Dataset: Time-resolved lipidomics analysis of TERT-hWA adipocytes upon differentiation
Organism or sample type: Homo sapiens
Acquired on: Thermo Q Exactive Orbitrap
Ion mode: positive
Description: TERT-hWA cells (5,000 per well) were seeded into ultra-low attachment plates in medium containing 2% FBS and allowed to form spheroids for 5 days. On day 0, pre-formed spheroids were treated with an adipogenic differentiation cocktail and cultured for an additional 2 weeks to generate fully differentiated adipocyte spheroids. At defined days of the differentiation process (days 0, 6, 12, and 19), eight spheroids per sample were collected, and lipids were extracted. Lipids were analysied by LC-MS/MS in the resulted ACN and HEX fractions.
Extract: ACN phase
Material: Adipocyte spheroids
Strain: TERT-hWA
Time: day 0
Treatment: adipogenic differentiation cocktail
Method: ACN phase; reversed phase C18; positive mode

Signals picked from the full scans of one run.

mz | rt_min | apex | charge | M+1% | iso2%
628.194 | 23.75 | 6.0e4 | - | - | -
348.202 | 23.75 | 5.8e4 | - | - | -
353.230 | 23.75 | 4.4e4 | - | - | -
626.212 | 23.79 | 6.6e4 | - | - | -
316.212 | 23.79 | 5.4e4 | - | - | -
463.131 | 23.79 | 5.3e4 | - | - | -
301.164 | 23.79 | 5.3e4 | - | - | -
268.155 | 23.79 | 4.5e4 | - | - | -
300.896 | 23.79 | 4.2e4 | - | - | -
462.147 | 23.83 | 6.9e4 | - | - | -
267.232 | 23.83 | 6.0e4 | - | - | -
279.194 | 23.83 | 4.7e4 | - | - | -
391.258 | 23.88 | 4.6e4 | - | - | -
330.264 | 23.92 | 5.7e4 | - | - | -
369.298 | 23.92 | 5.1e4 | - | - | -
498.400 | 23.92 | 4.1e4 | - | - | -
269.075 | 23.97 | 6.7e4 | - | - | -
538.146 | 24.01 | 5.1e4 | - | - | -
344.186 | 24.06 | 6.8e4 | - | - | -
267.269 | 24.06 | 5.8e4 | - | - | -
353.194 | 24.10 | 5.6e4 | - | - | -
291.157 | 24.10 | 4.3e4 | - | - | -
803.545 | 24.10 | 4.0e4 | - | - | -
268.212 | 24.14 | 1.2e5 | - | - | -
300.254 | 24.14 | 5.2e4 | - | - | -
252.051 | 24.14 | 5.0e4 | - | - | -
291.194 | 24.19 | 5.4e4 | - | - | -
427.246 | 24.19 | 5.1e4 | - | - | -
286.274 | 24.19 | 4.6e4 | - | - | -
310.201 | 24.23 | 6.3e4 | - | - | -
327.382 | 24.23 | 5.7e4 | - | - | -
514.876 | 24.23 | 4.9e4 | - | - | -
289.178 | 24.23 | 4.7e4 | - | - | -
274.171 | 24.28 | 5.9e4 | - | - | -
672.527 | 24.32 | 4.9e4 | - | - | -
329.230 | 24.32 | 4.9e4 | - | - | -
601.472 | 24.36 | 5.9e4 | - | - | -
297.279 | 24.36 | 4.6e4 | - | - | -
334.295 | 24.41 | 5.7e4 | - | - | -
380.229 | 24.41 | 4.9e4 | - | - | -
304.213 | 24.41 | 4.8e4 | - | - | -
257.175 | 24.45 | 5.7e4 | - | - | -
355.173 | 24.45 | 4.8e4 | - | - | -
974.815 | 24.45 | 4.2e4 | - | - | -
305.245 | 24.50 | 8.6e4 | - | - | -
357.204 | 24.50 | 5.1e4 | - | - | -
409.272 | 24.50 | 4.3e4 | - | - | -
374.327 | 24.54 | 5.5e4 | - | - | -
555.178 | 24.54 | 4.3e4 | - | - | -
405.264 | 24.54 | 4.0e4 | - | - | -
379.253 | 24.59 | 5.5e4 | - | - | -
253.121 | 24.59 | 4.5e4 | - | - | -
489.877 | 24.59 | 4.0e4 | - | - | -
367.210 | 24.63 | 5.1e4 | - | - | -
659.514 | 24.63 | 4.8e4 | - | - | -
300.896 | 24.67 | 5.1e4 | - | - | -
613.184 | 24.67 | 5.0e4 | - | - | -
306.264 | 24.67 | 4.5e4 | - | - | -
344.035 | 24.72 | 5.7e4 | - | - | -
295.943 | 24.76 | 4.7e4 | - | - | -
286.165 | 24.76 | 4.7e4 | - | - | -
302.233 | 24.76 | 4.3e4 | - | - | -
478.928 | 24.76 | 4.2e4 | - | - | -
538.146 | 24.81 | 5.2e4 | - | - | -
289.178 | 24.81 | 5.1e4 | - | - | -
319.285 | 24.85 | 5.8e4 | - | - | -
441.211 | 24.85 | 5.7e4 | - | - | -
300.114 | 24.85 | 5.4e4 | - | - | -
560.424 | 24.85 | 5.0e4 | - | - | -
538.800 | 24.90 | 5.9e4 | - | - | -
353.230 | 24.90 | 5.5e4 | - | - | -
286.274 | 24.90 | 5.1e4 | - | - | -
339.178 | 24.94 | 5.7e4 | - | - | -
271.033 | 24.94 | 5.7e4 | - | - | -
514.876 | 24.94 | 4.6e4 | - | - | -
330.191 | 24.94 | 4.2e4 | - | - | -
257.211 | 24.94 | 4.2e4 | - | - | -
420.969 | 24.98 | 7.9e4 | - | - | -
513.372 | 24.98 | 7.6e4 | - | - | -
752.792 | 24.98 | 7.0e4 | - | - | -
463.132 | 24.98 | 4.9e4 | - | - | -
304.212 | 24.98 | 4.9e4 | - | - | -
462.147 | 25.03 | 7.5e4 | - | - | -
357.204 | 25.03 | 5.2e4 | - | - | -
301.988 | 25.07 | 4.9e4 | - | - | -
252.217 | 25.07 | 4.0e4 | - | - | -
702.537 | 25.12 | 6.0e4 | - | - | -
348.202 | 25.12 | 5.2e4 | - | - | -
273.139 | 25.12 | 5.1e4 | - | - | -
407.280 | 25.12 | 5.0e4 | - | - | -
321.206 | 25.16 | 6.0e4 | - | - | -
334.295 | 25.16 | 5.2e4 | - | - | -
536.804 | 25.21 | 6.3e4 | - | - | -
672.527 | 25.21 | 5.3e4 | - | - | -
628.194 | 25.25 | 4.8e4 | - | - | -
268.199 | 25.25 | 4.7e4 | - | - | -
287.148 | 25.25 | 4.6e4 | - | - | -
310.201 | 25.29 | 6.2e4 | - | - | -
284.222 | 25.29 | 4.9e4 | - | - | -
371.885 | 25.29 | 4.9e4 | - | - | -
555.177 | 25.34 | 5.6e4 | - | - | -
556.944 | 25.34 | 5.3e4 | - | - | -
571.436 | 25.38 | 5.4e4 | - | - | -
604.791 | 25.38 | 5.0e4 | - | - | -
427.246 | 25.43 | 5.3e4 | - | - | -
257.211 | 25.43 | 4.9e4 | - | - | -
365.194 | 25.47 | 4.2e4 | - | - | -
374.327 | 25.52 | 5.3e4 | - | - | -
274.171 | 25.52 | 5.2e4 | - | - | -
357.204 | 25.52 | 4.6e4 | - | - | -
387.136 | 25.52 | 4.5e4 | - | - | -
353.194 | 25.56 | 5.5e4 | - | - | -
291.194 | 25.56 | 5.1e4 | - | - | -
253.121 | 25.60 | 4.4e4 | - | - | -
252.051 | 25.65 | 6.1e4 | - | - | -
286.165 | 25.65 | 5.7e4 | - | - | -
400.298 | 25.74 | 6.2e4 | - | - | -
369.298 | 25.74 | 4.8e4 | - | - | -
688.201 | 25.74 | 4.7e4 | - | - | -
289.932 | 25.78 | 4.7e4 | - | - | -
631.810 | 25.78 | 4.6e4 | - | - | -
378.322 | 25.78 | 4.3e4 | - | - | -
531.478 | 25.83 | 5.9e4 | - | - | -
286.274 | 25.87 | 5.7e4 | - | - | -
568.326 | 25.87 | 5.6e4 | - | - | -
300.114 | 25.87 | 4.7e4 | - | - | -
278.160 | 25.87 | 4.3e4 | - | - | -
429.320 | 25.91 | 5.7e4 | - | - | -
355.173 | 25.91 | 5.6e4 | - | - | -
555.467 | 25.91 | 4.7e4 | - | - | -
263.082 | 25.96 | 4.4e4 | - | - | -
301.988 | 26.00 | 6.0e4 | - | - | -
601.472 | 26.00 | 5.0e4 | - | - | -
409.918 | 26.05 | 4.6e4 | - | - | -
374.327 | 26.09 | 5.8e4 | - | - | -
638.657 | 26.09 | 5.8e4 | - | - | -
349.237 | 26.09 | 5.7e4 | - | - | -
752.791 | 26.09 | 4.9e4 | - | - | -
408.333 | 26.09 | 4.6e4 | - | - | -
327.382 | 26.14 | 5.4e4 | - | - | -
307.152 | 26.18 | 5.4e4 | - | - | -
371.885 | 26.18 | 4.4e4 | - | - | -
562.521 | 26.22 | 8.2e4 | - | - | -
588.553 | 26.22 | 5.7e4 | - | - | -
323.182 | 26.22 | 5.2e4 | - | - | -
670.838 | 26.27 | 5.7e4 | - | - | -
281.211 | 26.27 | 5.0e4 | - | - | -
328.249 | 26.31 | 6.8e4 | - | - | -
563.822 | 26.31 | 6.2e4 | - | - | -
427.246 | 26.31 | 6.0e4 | - | - | -
672.526 | 26.31 | 5.6e4 | - | - | -
279.194 | 26.31 | 5.2e4 | - | - | -
680.867 | 26.36 | 6.7e4 | - | - | -
305.172 | 26.36 | 5.1e4 | - | - | -
344.186 | 26.36 | 4.9e4 | - | - | -
273.139 | 26.40 | 5.7e4 | - | - | -
286.274 | 26.49 | 5.2e4 | - | - | -
346.032 | 26.62 | 6.1e4 | - | - | -
277.178 | 26.67 | 6.9e4 | - | - | -
497.398 | 26.67 | 6.0e4 | - | - | -
498.401 | 26.71 | 6.2e4 | - | - | -
284.222 | 26.71 | 5.7e4 | - | - | -
400.885 | 26.71 | 5.6e4 | - | - | -
334.838 | 26.71 | 5.4e4 | - | - | -
261.131 | 26.75 | 6.4e4 | - | - | -
291.157 | 26.75 | 5.6e4 | - | - | -
588.553 | 26.75 | 5.3e4 | - | - | -
286.238 | 26.80 | 9.1e4 | - | - | -
389.269 | 26.80 | 5.4e4 | - | - | -
402.358 | 26.80 | 5.3e4 | - | - | -
280.176 | 26.80 | 5.3e4 | - | - | -
387.136 | 26.84 | 5.6e4 | - | - | -
292.176 | 26.84 | 4.9e4 | - | - | -
360.238 | 26.84 | 4.3e4 | - | - | -
400.828 | 26.88 | 8.4e4 | - | - | -
389.113 | 26.88 | 5.5e4 | - | - | -
278.160 | 26.93 | 5.0e4 | - | - | -
384.347 | 26.93 | 4.5e4 | - | - | -
427.847 | 26.97 | 7.9e4 | - | - | -
355.174 | 26.97 | 6.8e4 | - | - | -
493.445 | 26.97 | 6.1e4 | - | - | -
344.035 | 26.97 | 5.9e4 | - | - | -
353.230 | 26.97 | 5.4e4 | - | - | -
338.342 | 26.97 | 4.6e4 | - | - | -
379.253 | 27.02 | 8.5e4 | - | - | -
297.279 | 27.02 | 7.3e4 | - | - | -
322.869 | 27.02 | 6.6e4 | - | - | -
585.477 | 27.02 | 6.4e4 | - | - | -
341.268 | 27.02 | 5.2e4 | - | - | -
364.257 | 27.02 | 4.9e4 | - | - | -
332.207 | 27.06 | 1.3e5 | - | - | -
268.199 | 27.06 | 6.0e4 | - | - | -
306.264 | 27.10 | 5.5e4 | - | - | -
291.157 | 27.10 | 5.4e4 | - | - | -
833.243 | 27.10 | 5.0e4 | - | - | -
304.176 | 27.15 | 1.3e5 | - | - | -
251.126 | 27.15 | 1.3e5 | - | - | -
316.175 | 27.15 | 8.5e4 | - | - | -
492.442 | 27.19 | 1.6e5 | - | - | -
251.201 | 27.19 | 1.4e5 | - | - | -
